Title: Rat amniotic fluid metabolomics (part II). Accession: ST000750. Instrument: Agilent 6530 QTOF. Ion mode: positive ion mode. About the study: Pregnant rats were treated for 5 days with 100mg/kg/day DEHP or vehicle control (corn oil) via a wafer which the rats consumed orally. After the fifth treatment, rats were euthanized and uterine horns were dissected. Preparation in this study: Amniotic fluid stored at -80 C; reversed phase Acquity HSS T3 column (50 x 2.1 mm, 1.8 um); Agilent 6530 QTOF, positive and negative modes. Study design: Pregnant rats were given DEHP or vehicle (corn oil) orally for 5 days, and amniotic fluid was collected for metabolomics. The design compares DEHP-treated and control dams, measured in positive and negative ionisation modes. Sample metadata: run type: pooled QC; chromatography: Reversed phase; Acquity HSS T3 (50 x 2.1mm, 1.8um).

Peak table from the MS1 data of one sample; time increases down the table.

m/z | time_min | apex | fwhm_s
221.151 | 17.83 | 2.0e3 | 7
155.030 | 17.84 | 2.1e3 | 66
140.989 | 17.88 | 3.9e3 | 8
519.330 | 17.89 | 9.6e3 | 6
409.259 | 17.89 | 3.7e3 | 5
581.301 | 17.89 | 2.5e3 | 5
479.337 | 17.90 | 3.0e3 | 4
151.036 | 17.90 | 2.5e3 | 86
245.115 | 17.93 | 5.9e3 | 5
136.043 | 17.94 | 1.9e3 | 12
258.206 | 17.95 | 2.2e3 | 6
280.189 | 17.96 | 7.8e3 | 5
235.166 | 17.96 | 2.5e3 | 9
111.117 | 17.98 | 2.5e3 | 5
301.134 | 17.99 | 4.5e3 | 5
129.026 | 17.99 | 3.2e3 | 49
168.026 | 17.99 | 2.7e3 | 3
660.167 | 17.99 | 2.6e3 | 22
129.127 | 17.99 | 2.5e3 | 5
148.581 | 18.00 | 2.2e3 | 5
156.991 | 18.00 | 2.1e3 | 35
99.970 | 18.01 | 3.8e3 | 194
144.984 | 18.03 | 2.9e3 | 60
139.968 | 18.04 | 2.7e3 | 43
173.973 | 18.04 | 1.9e3 | 6
291.194 | 18.07 | 2.2e3 | 6
646.187 | 18.07 | 2.0e3 | 16
118.086 | 18.08 | 2.0e3 | 112
225.148 | 18.09 | 2.0e3 | 4
168.018 | 18.14 | 2.2e3 | 7
200.025 | 18.16 | 2.8e3 | 95
168.021 | 18.17 | 2.1e3 | 4
148.581 | 18.17 | 2.0e3 | 6
111.117 | 18.18 | 3.6e3 | 5
301.133 | 18.18 | 2.7e3 | 6
199.169 | 18.18 | 3.8e3 | 5
332.152 | 18.18 | 2.7e3 | 6
651.220 | 18.19 | 8.7e3 | 4
177.039 | 18.19 | 6.9e3 | 5
399.076 | 18.19 | 6.0e3 | 5
353.080 | 18.19 | 3.5e3 | 4
249.045 | 18.19 | 2.6e3 | 5
105.034 | 18.19 | 2.5e3 | 4
315.125 | 18.20 | 9.3e3 | 5
151.038 | 18.20 | 2.5e3 | 11
346.165 | 18.20 | 2.0e3 | 6
289.143 | 18.22 | 2.5e3 | 5
519.329 | 18.23 | 3.5e3 | 4
497.345 | 18.23 | 2.2e3 | 5
186.986 | 18.24 | 4.6e3 | 38
275.162 | 18.24 | 3.1e3 | 5
253.177 | 18.26 | 2.0e3 | 7
646.186 | 18.28 | 2.3e3 | 6
113.964 | 18.30 | 4.9e3 | 521
614.178 | 18.31 | 8.9e3 | 4
684.164 | 18.31 | 6.6e3 | 5
348.080 | 18.32 | 3.5e3 | 6
700.130 | 18.32 | 2.0e3 | 3
337.201 | 18.33 | 4.0e3 | 4
615.178 | 18.34 | 3.8e3 | 5
614.165 | 18.35 | 8.6e3 | 7
347.220 | 18.35 | 2.7e3 | 6
633.256 | 18.38 | 1.0e4 | 5
273.113 | 18.38 | 4.7e3 | 4
140.068 | 18.38 | 2.4e3 | 53
285.105 | 18.39 | 5.1e3 | 7
615.167 | 18.39 | 4.1e3 | 6
197.086 | 18.39 | 2.7e3 | 6
284.119 | 18.39 | 2.3e3 | 6
291.114 | 18.39 | 2.2e3 | 4
243.094 | 18.40 | 2.9e3 | 6
279.141 | 18.40 | 2.6e3 | 4
139.971 | 18.41 | 2.0e3 | 6
140.962 | 18.43 | 2.4e3 | 14
437.194 | 18.45 | 8.5e3 | 5
156.989 | 18.47 | 2.2e3 | 6
296.218 | 18.49 | 3.1e3 | 12
273.142 | 18.50 | 4.4e3 | 4
256.131 | 18.64 | 2.5e3 | 5
519.329 | 18.64 | 2.3e3 | 4
419.242 | 18.64 | 3.7e3 | 5
139.968 | 18.64 | 2.4e3 | 26
221.152 | 18.66 | 2.3e3 | 7
156.988 | 18.68 | 2.4e3 | 14
228.196 | 18.69 | 3.7e3 | 6
304.300 | 18.71 | 3.0e3 | 7
140.962 | 18.71 | 2.6e3 | 12
129.027 | 18.72 | 3.0e3 | 20
214.918 | 18.74 | 2.7e3 | 189
220.168 | 18.76 | 1.1e4 | 5
198.185 | 18.77 | 8.4e3 | 5
221.167 | 18.77 | 1.9e3 | 4
315.155 | 18.78 | 2.3e3 | 6
222.959 | 18.78 | 1.9e3 | 11
142.969 | 18.79 | 5.2e3 | 26
373.231 | 18.84 | 5.3e3 | 4
151.036 | 18.84 | 2.4e3 | 38
333.241 | 18.85 | 5.1e3 | 4
121.098 | 18.85 | 2.4e3 | 3
311.154 | 18.86 | 1.0e4 | 5
223.205 | 18.86 | 1.0e4 | 5
278.209 | 18.86 | 6.6e3 | 6
135.116 | 18.86 | 6.1e3 | 5
311.231 | 18.86 | 3.5e3 | 3
191.180 | 18.87 | 1.1e4 | 5
310.235 | 18.87 | 1.1e4 | 6
144.586 | 18.87 | 9.9e3 | 5
153.591 | 18.87 | 5.7e3 | 4
153.127 | 18.87 | 4.8e3 | 5
97.982 | 18.87 | 4.5e3 | 3
256.228 | 18.87 | 4.4e3 | 6
145.086 | 18.87 | 2.6e3 | 5
265.166 | 18.88 | 3.1e3 | 5
174.105 | 18.88 | 2.4e3 | 5
319.200 | 18.93 | 3.0e3 | 3
519.330 | 18.94 | 1.1e4 | 5
479.337 | 18.94 | 7.2e3 | 5
581.300 | 18.94 | 6.4e3 | 5
252.128 | 18.94 | 2.9e3 | 17
461.326 | 18.94 | 2.3e3 | 5
265.179 | 18.96 | 4.7e3 | 8
315.157 | 18.96 | 2.1e3 | 5
144.983 | 18.99 | 3.3e3 | 88
347.183 | 19.04 | 2.2e3 | 6
97.970 | 19.05 | 4.5e3 | 10
243.135 | 19.05 | 2.3e3 | 12
343.296 | 19.08 | 9.0e3 | 5
365.277 | 19.08 | 5.3e3 | 5
265.168 | 19.10 | 3.9e3 | 5
135.116 | 19.11 | 6.6e3 | 5
121.096 | 19.11 | 2.7e3 | 4
153.591 | 19.12 | 6.4e3 | 5
174.104 | 19.12 | 3.4e3 | 5
153.127 | 19.13 | 5.4e3 | 5
97.980 | 19.13 | 4.6e3 | 3
145.087 | 19.13 | 3.1e3 | 5
128.987 | 19.16 | 8.1e3 | 511
139.971 | 19.19 | 2.2e3 | 34
253.175 | 19.19 | 2.0e3 | 10
142.971 | 19.20 | 4.8e3 | 32
233.190 | 19.20 | 3.6e3 | 4
267.188 | 19.22 | 1.9e3 | 8
156.989 | 19.23 | 2.4e3 | 22
299.162 | 19.24 | 4.0e3 | 4
140.993 | 19.27 | 4.4e3 | 22
233.187 | 19.29 | 2.1e3 | 8
273.183 | 19.32 | 6.5e3 | 8
151.036 | 19.35 | 2.4e3 | 54
156.992 | 19.35 | 2.2e3 | 6
235.167 | 19.38 | 2.8e3 | 6
309.206 | 19.39 | 6.1e3 | 6
129.025 | 19.39 | 3.0e3 | 4
194.594 | 19.39 | 2.1e3 | 5
337.233 | 19.39 | 2.1e3 | 34
156.989 | 19.41 | 2.2e3 | 11
139.971 | 19.41 | 2.1e3 | 17
127.985 | 19.44 | 5.2e3 | 274
512.337 | 19.44 | 3.0e3 | 4
275.643 | 19.44 | 2.5e3 | 5
140.961 | 19.48 | 2.8e3 | 8
726.988 | 19.48 | 2.4e3 | 7
726.588 | 19.49 | 3.0e3 | 6
337.237 | 19.49 | 2.1e3 | 7
726.785 | 19.50 | 2.9e3 | 4
140.068 | 19.50 | 2.2e3 | 71
251.200 | 19.54 | 6.1e3 | 4
289.178 | 19.54 | 4.5e3 | 5
267.192 | 19.54 | 3.0e3 | 12
606.331 | 19.54 | 8.5e3 | 5
597.327 | 19.55 | 2.2e3 | 5
923.012 | 19.55 | 2.0e3 | 177
384.218 | 19.58 | 2.1e3 | 5
325.204 | 19.59 | 2.4e3 | 4
384.214 | 19.59 | 2.2e3 | 4
140.962 | 19.60 | 2.6e3 | 5
583.258 | 19.62 | 2.5e3 | 7
178.582 | 19.62 | 1.9e3 | 4
185.588 | 19.63 | 3.7e3 | 4
277.184 | 19.63 | 2.9e3 | 4
332.329 | 19.63 | 2.6e3 | 4
194.594 | 19.63 | 2.1e3 | 5
393.162 | 19.64 | 2.0e3 | 5
501.317 | 19.65 | 3.2e3 | 4
479.337 | 19.65 | 3.2e3 | 5
142.031 | 19.66 | 2.8e3 | 6
156.988 | 19.68 | 2.2e3 | 5
325.201 | 19.70 | 3.1e3 | 3
140.961 | 19.71 | 2.6e3 | 14
178.092 | 19.72 | 6.3e3 | 4
156.991 | 19.72 | 2.3e3 | 31
349.062 | 19.73 | 3.1e3 | 5
258.279 | 19.74 | 6.4e3 | 6
139.971 | 19.74 | 2.1e3 | 23
143.032 | 19.78 | 2.1e3 | 7
253.180 | 19.78 | 2.1e3 | 5
539.110 | 19.78 | 2.0e3 | 6
325.201 | 19.79 | 2.9e3 | 4
142.972 | 19.79 | 4.2e3 | 8
168.016 | 19.80 | 2.5e3 | 172
253.176 | 19.80 | 2.3e3 | 10
159.072 | 19.82 | 2.1e3 | 5
179.589 | 19.84 | 1.1e4 | 4
363.151 | 19.84 | 4.0e3 | 5
358.170 | 19.84 | 3.8e3 | 4
317.145 | 19.84 | 3.5e3 | 4
296.222 | 19.84 | 2.3e3 | 6
57.071 | 19.84 | 2.0e3 | 5
257.109 | 19.86 | 2.7e3 | 7
797.487 | 19.86 | 2.2e3 | 5
311.131 | 19.86 | 2.2e3 | 5
252.128 | 19.87 | 1.0e4 | 6
299.121 | 19.87 | 3.8e3 | 5
301.180 | 19.88 | 9.2e3 | 7
211.102 | 19.88 | 3.0e3 | 5
463.342 | 19.89 | 6.8e3 | 5
445.332 | 19.89 | 6.6e3 | 5
691.444 | 19.89 | 6.2e3 | 4
622.303 | 19.89 | 4.4e3 | 5
565.802 | 19.89 | 3.6e3 | 4
526.409 | 19.89 | 3.1e3 | 5
740.498 | 19.89 | 2.4e3 | 3
581.293 | 19.89 | 2.2e3 | 5
597.331 | 19.89 | 1.0e4 | 5
520.838 | 19.89 | 7.0e3 | 4
624.315 | 19.89 | 4.6e3 | 5
961.697 | 19.89 | 4.1e3 | 4
519.308 | 19.89 | 3.7e3 | 6
612.292 | 19.89 | 3.4e3 | 5
774.491 | 19.89 | 2.7e3 | 4
512.397 | 19.89 | 2.6e3 | 4
569.297 | 19.89 | 2.6e3 | 6
561.293 | 19.89 | 2.2e3 | 5
805.480 | 19.89 | 2.1e3 | 2
521.981 | 19.89 | 1.9e3 | 4
351.246 | 19.89 | 1.9e3 | 6
335.223 | 19.90 | 2.2e3 | 29
626.302 | 19.90 | 2.1e3 | 5
321.231 | 19.90 | 1.9e3 | 4
140.994 | 19.97 | 5.5e3 | 37
142.972 | 19.97 | 4.3e3 | 12
142.030 | 19.98 | 2.8e3 | 4
332.332 | 19.99 | 4.5e3 | 6
381.261 | 19.99 | 3.9e3 | 5
355.256 | 19.99 | 2.0e3 | 6
655.274 | 20.00 | 2.4e3 | 4
328.143 | 20.01 | 2.8e3 | 5
151.035 | 20.01 | 2.4e3 | 8
319.224 | 20.01 | 2.3e3 | 23
140.991 | 20.07 | 4.9e3 | 5
208.078 | 20.07 | 3.3e3 | 3
415.147 | 20.07 | 2.1e3 | 4
228.589 | 20.08 | 7.4e3 | 5
271.167 | 20.08 | 3.2e3 | 6
139.971 | 20.08 | 2.1e3 | 7
263.169 | 20.09 | 3.5e3 | 5
366.139 | 20.09 | 3.4e3 | 4
301.142 | 20.10 | 5.6e3 | 4
185.102 | 20.10 | 2.5e3 | 7
285.147 | 20.11 | 2.8e3 | 3
757.355 | 20.13 | 3.1e3 | 5
381.261 | 20.14 | 4.8e3 | 5
142.974 | 20.16 | 4.0e3 | 7
310.234 | 20.16 | 3.3e3 | 5
142.032 | 20.19 | 2.8e3 | 8
143.031 | 20.20 | 2.6e3 | 63
140.962 | 20.21 | 3.0e3 | 20
395.364 | 20.28 | 8.3e3 | 5
417.346 | 20.28 | 7.0e3 | 4
321.238 | 20.28 | 2.2e3 | 24
267.198 | 20.29 | 1.9e3 | 4
266.209 | 20.29 | 3.6e3 | 5
151.036 | 20.29 | 2.5e3 | 67
200.024 | 20.31 | 2.8e3 | 104
140.069 | 20.31 | 1.9e3 | 4
255.197 | 20.32 | 2.8e3 | 6
142.032 | 20.32 | 2.8e3 | 10
255.194 | 20.33 | 3.2e3 | 4
267.193 | 20.34 | 2.2e3 | 14
332.331 | 20.37 | 5.2e3 | 7
200.200 | 20.38 | 4.1e3 | 5
222.183 | 20.39 | 2.1e3 | 4
129.027 | 20.40 | 3.6e3 | 160
289.179 | 20.40 | 3.4e3 | 6
367.242 | 20.44 | 2.1e3 | 4
140.069 | 20.44 | 2.1e3 | 9
140.961 | 20.49 | 2.5e3 | 3
163.075 | 20.50 | 1.1e4 | 8
191.054 | 20.50 | 3.2e3 | 7
343.160 | 20.50 | 2.6e3 | 9
211.568 | 20.51 | 4.2e3 | 9
343.156 | 20.51 | 3.0e3 | 7
282.278 | 20.56 | 3.4e3 | 4
322.271 | 20.56 | 3.0e3 | 4
142.031 | 20.56 | 2.6e3 | 6
142.974 | 20.57 | 4.2e3 | 52
356.228 | 20.58 | 2.7e3 | 6
267.176 | 20.59 | 3.9e3 | 4
140.962 | 20.60 | 2.7e3 | 6
295.220 | 20.61 | 2.0e3 | 24
142.033 | 20.65 | 2.6e3 | 4
149.023 | 20.68 | 9.2e3 | 5
57.071 | 20.68 | 6.2e3 | 5
579.295 | 20.68 | 5.4e3 | 3
363.113 | 20.68 | 5.0e3 | 4
200.084 | 20.68 | 3.8e3 | 4
302.070 | 20.68 | 3.6e3 | 8
200.024 | 20.68 | 2.4e3 | 60
179.573 | 20.68 | 2.1e3 | 5
324.218 | 20.69 | 2.4e3 | 4
267.175 | 20.74 | 5.4e3 | 4
313.147 | 20.75 | 6.2e3 | 5
313.144 | 20.76 | 7.4e3 | 4
140.962 | 20.76 | 3.0e3 | 5
91.055 | 20.76 | 2.9e3 | 5
339.250 | 20.76 | 2.1e3 | 6
351.103 | 20.77 | 2.1e3 | 2
269.210 | 20.82 | 4.9e3 | 20
330.337 | 20.83 | 2.1e3 | 4
149.023 | 20.84 | 1.0e4 | 5
363.114 | 20.84 | 6.2e3 | 5
324.222 | 20.84 | 2.4e3 | 5
579.294 | 20.84 | 9.7e3 | 4
179.570 | 20.84 | 6.5e3 | 5
200.083 | 20.84 | 5.1e3 | 5
57.070 | 20.84 | 3.6e3 | 5
317.117 | 20.84 | 2.4e3 | 4
156.990 | 20.89 | 2.6e3 | 47
309.231 | 20.93 | 1.9e3 | 9
683.318 | 20.95 | 4.2e3 | 5
235.167 | 20.95 | 1.9e3 | 6
302.306 | 20.98 | 6.2e3 | 4
311.218 | 20.98 | 2.3e3 | 5
378.241 | 21.01 | 3.1e3 | 11
295.176 | 21.02 | 6.0e3 | 4
424.342 | 21.05 | 2.1e3 | 4
266.142 | 21.10 | 3.0e3 | 4
448.342 | 21.10 | 2.0e3 | 4
389.195 | 21.10 | 4.4e3 | 4
355.242 | 21.10 | 2.1e3 | 9
505.274 | 21.11 | 2.8e3 | 5
185.992 | 21.11 | 2.0e3 | 11
341.353 | 21.12 | 2.1e3 | 6
253.215 | 21.13 | 4.3e3 | 7
291.192 | 21.14 | 3.1e3 | 9
351.245 | 21.14 | 2.0e3 | 11
175.604 | 21.15 | 2.3e3 | 6
142.029 | 21.17 | 2.5e3 | 4
140.069 | 21.17 | 2.3e3 | 74
355.232 | 21.19 | 3.2e3 | 4
143.030 | 21.19 | 2.3e3 | 22
139.976 | 21.19 | 2.0e3 | 12
339.250 | 21.20 | 3.7e3 | 6
357.349 | 21.20 | 3.2e3 | 5
269.209 | 21.20 | 8.5e3 | 4
117.957 | 21.20 | 2.1e3 | 21
140.072 | 21.20 | 2.0e3 | 3
402.358 | 21.21 | 5.1e3 | 4
241.216 | 21.21 | 3.1e3 | 4
286.311 | 21.21 | 2.3e3 | 5
371.326 | 21.25 | 8.9e3 | 4
393.309 | 21.25 | 8.5e3 | 4
309.231 | 21.26 | 2.6e3 | 4
338.256 | 21.29 | 2.0e3 | 3
335.241 | 21.30 | 2.4e3 | 12
351.248 | 21.30 | 2.3e3 | 9
185.111 | 21.30 | 2.0e3 | 37
140.961 | 21.31 | 3.4e3 | 30
468.309 | 21.32 | 6.5e3 | 4
400.342 | 21.32 | 5.9e3 | 4
253.633 | 21.32 | 5.1e3 | 4
490.293 | 21.33 | 2.2e3 | 4
279.215 | 21.33 | 2.0e3 | 11
247.227 | 21.36 | 5.6e3 | 4
249.184 | 21.36 | 2.8e3 | 11
255.232 | 21.37 | 6.3e3 | 4
311.193 | 21.37 | 5.5e3 | 4
313.232 | 21.37 | 2.4e3 | 5
143.028 | 21.37 | 2.3e3 | 7
331.181 | 21.37 | 2.3e3 | 3
143.092 | 21.37 | 2.0e3 | 4
369.247 | 21.39 | 2.2e3 | 2
86.960 | 21.40 | 2.1e3 | 72
233.190 | 21.40 | 2.0e3 | 5
279.224 | 21.41 | 2.2e3 | 3
139.975 | 21.41 | 2.0e3 | 3
319.225 | 21.42 | 6.3e3 | 33
525.283 | 21.42 | 3.4e3 | 4
382.442 | 21.42 | 3.0e3 | 4
92.474 | 21.42 | 2.5e3 | 19
157.575 | 21.42 | 2.3e3 | 4
360.361 | 21.43 | 2.6e3 | 6
249.180 | 21.43 | 2.5e3 | 4
355.248 | 21.43 | 2.3e3 | 9
421.233 | 21.44 | 1.0e4 | 4
398.364 | 21.45 | 4.4e3 | 4
143.029 | 21.45 | 2.6e3 | 25
151.036 | 21.45 | 2.1e3 | 56
317.208 | 21.46 | 3.3e3 | 5
343.225 | 21.47 | 4.4e3 | 7
583.255 | 21.47 | 2.8e3 | 5
